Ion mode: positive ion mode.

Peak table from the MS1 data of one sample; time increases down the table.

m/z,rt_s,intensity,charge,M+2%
642.596,991,7.7e1,-,-
129.990,991,3.8e1,-,-
102.094,991,2.1e1,-,-
688.667,991,8.4e1,-,-
532.469,991,6.6e1,-,-
687.650,991,4.8e1,-,-
749.729,991,1.7e1,-,-
714.653,992,4.8e1,-,-
443.311,992,4.1e1,-,-
605.913,992,2.7e1,-,-
605.577,992,9.0e1,-,-
456.443,992,2.0e1,-,-
653.644,993,5.4e1,-,-
659.591,993,3.7e1,-,-
513.538,993,3.2e1,-,-
362.922,993,6.5e1,-,-
413.266,993,5.4e1,-,-
184.987,993,5.0e1,-,-
504.448,993,2.5e1,-,-
597.581,994,7.1e1,-,-
677.645,995,6.1e1,-,-
537.525,995,6.7e1,-,-
498.490,995,6.0e1,-,-
506.474,995,5.6e1,-,-
603.556,996,7.0e1,-,-
498.891,996,5.2e1,-,-
591.550,996,8.0e1,-,-
532.468,996,7.6e1,-,-
712.672,997,4.3e1,-,-
146.977,997,5.0e1,-,-
530.841,998,3.0e1,-,-
774.786,998,1.8e1,-,-
565.547,998,8.3e1,-,-
724.676,998,2.7e1,-,-
480.427,999,3.9e1,-,-
672.620,1000,8.1e1,-,-
566.888,1000,5.6e1,-,-
506.461,1001,5.6e1,-,-
720.777,1001,2.7e1,-,-
595.584,1001,8.8e1,-,-
641.571,1001,4.6e1,-,-
522.503,1002,9.1e1,-,-
496.474,1002,5.8e1,-,-
691.667,1002,4.8e1,-,-
551.525,1002,7.1e1,-,-
615.549,1002,6.4e1,-,-
441.334,1003,3.1e1,-,-
625.631,1003,5.0e1,-,-
642.593,1004,8.5e1,-,-
617.563,1004,8.4e1,-,-
637.626,1004,6.8e1,-,-
628.636,1004,4.9e1,-,-
534.497,1005,8.9e1,-,-
599.515,1005,5.5e1,-,-
480.441,1005,3.8e1,-,-
571.548,1005,3.7e1,-,-
870.754,1005,3.6e1,-,-
702.846,1006,3.9e1,-,-
731.729,1006,2.7e1,-,-
663.453,1006,2.3e1,-,-
565.545,1007,8.4e1,-,-
553.542,1007,8.3e1,-,-
146.987,1007,4.2e1,-,-
407.322,1007,3.0e1,-,-
611.565,1008,7.4e1,-,-
129.990,1008,4.5e1,-,-
491.454,1008,1.7e1,-,-
551.530,1009,8.6e1,-,-
687.628,1009,4.3e1,-,-
545.446,1009,3.8e1,-,-
537.892,1009,3.4e1,-,-
754.732,1009,2.2e1,-,-
603.569,1010,9.2e1,-,-
631.584,1010,8.1e1,-,-
629.572,1010,6.2e1,-,-
111.023,1010,2.8e1,-,-
600.545,1010,8.2e1,-,-
555.542,1010,6.0e1,-,-
129.988,1010,4.0e1,-,-
692.687,1011,8.9e1,-,-
469.929,1012,5.9e1,-,-
626.541,1012,4.6e1,-,-
493.438,1012,2.6e1,-,-
149.928,1012,1.6e1,-,-
637.625,1013,9.1e1,-,-
651.653,1013,7.6e1,-,-
498.498,1013,7.2e1,-,-
689.659,1013,4.3e1,-,-
480.470,1013,3.7e1,-,-
702.640,1014,5.9e1,-,-
684.625,1014,6.6e1,-,-
525.507,1014,5.9e1,-,-
683.666,1014,3.0e1,-,-
740.702,1014,2.9e1,-,-
466.437,1014,2.9e1,-,-
521.462,1016,4.4e1,-,-
103.957,1016,2.4e1,-,-
532.474,1016,6.7e1,-,-
754.670,1016,2.3e1,-,-
688.659,1017,8.7e1,-,-
546.491,1017,7.7e1,-,-
619.584,1017,9.1e1,-,-
617.559,1017,8.3e1,-,-
504.461,1018,3.3e1,-,-
741.658,1018,2.0e1,-,-
626.519,1018,3.4e1,-,-
802.775,1018,3.4e1,-,-
464.418,1019,1.8e1,-,-
338.781,1019,8.4e1,-,-
716.691,1019,5.5e1,-,-
523.502,1021,7.3e1,-,-
740.683,1021,4.0e1,-,-
718.698,1022,8.1e1,-,-
504.448,1022,5.2e1,-,-
509.451,1022,3.6e1,-,-
704.670,1023,8.1e1,-,-
584.608,1023,8.0e1,-,-
506.460,1023,7.4e1,-,-
490.427,1023,3.9e1,-,-
497.456,1023,3.8e1,-,-
563.510,1023,8.2e1,-,-
960.580,1023,4.8e1,-,-
495.463,1023,3.8e1,-,-
102.087,1023,2.8e1,-,-
716.682,1024,8.3e1,-,-
561.493,1024,7.4e1,-,-
734.781,1024,7.0e1,-,-
531.394,1024,6.9e1,-,-
498.484,1024,6.8e1,-,-
129.992,1024,5.2e1,-,-
695.745,1024,2.6e1,-,-
587.513,1025,8.2e1,-,-
728.719,1025,5.3e1,-,-
700.671,1025,8.3e1,-,-
443.327,1025,7.8e1,-,-
146.983,1026,4.9e1,-,-
870.748,1026,5.8e1,-,-
499.499,1026,4.3e1,-,-
533.467,1027,6.4e1,-,-
598.514,1027,5.1e1,-,-
573.507,1027,7.3e1,-,-
698.659,1027,7.3e1,-,-
559.495,1027,5.5e1,-,-
555.527,1027,5.2e1,-,-
777.541,1028,9.1e1,-,-
549.509,1028,8.6e1,-,-
639.626,1028,8.3e1,-,-
1348.842,1028,7.2e1,-,-
657.577,1028,5.5e1,-,-
722.753,1028,3.9e1,-,-
682.616,1028,6.3e1,-,-
393.298,1028,3.7e1,-,-
584.585,1029,8.6e1,-,-
506.465,1029,7.8e1,-,-
701.679,1029,5.4e1,-,-
639.508,1029,3.7e1,-,-
487.367,1030,8.8e1,-,-
1006.716,1030,3.3e1,-,-
945.828,1031,3.9e1,-,-
741.663,1031,2.9e1,-,-
504.446,1031,5.2e1,-,-
597.471,1031,4.0e1,-,-
732.721,1032,6.0e1,-,-
708.749,1032,5.2e1,-,-
508.483,1032,9.0e1,-,-
637.636,1032,9.0e1,-,-
544.488,1032,6.6e1,-,-
691.675,1033,7.5e1,-,-
707.698,1033,5.0e1,-,-
511.507,1033,5.3e1,-,-
712.661,1034,6.0e1,-,-
744.715,1034,5.8e1,-,-
537.905,1034,5.7e1,-,-
401.934,1034,4.8e1,-,-
709.499,1034,3.8e1,-,-
719.716,1035,4.5e1,-,-
728.680,1035,6.0e1,-,-
877.837,1035,6.0e1,-,-
355.283,1036,7.9e1,-,-
605.901,1036,6.4e1,-,-
129.984,1036,4.8e1,-,-
838.819,1036,8.1e1,-,-
657.607,1036,6.5e1,-,-
730.725,1036,5.9e1,-,-
525.493,1037,6.1e1,-,-
519.460,1037,5.3e1,-,-
509.482,1037,5.0e1,-,-
499.495,1037,3.1e1,-,-
746.731,1037,5.5e1,-,-
513.508,1037,4.2e1,-,-
504.445,1038,4.1e1,-,-
544.475,1038,6.2e1,-,-
703.657,1038,6.0e1,-,-
655.565,1038,5.0e1,-,-
523.496,1039,7.2e1,-,-
708.723,1039,6.0e1,-,-
605.881,1039,5.5e1,-,-
129.991,1039,5.2e1,-,-
684.634,1040,7.5e1,-,-
484.478,1040,5.1e1,-,-
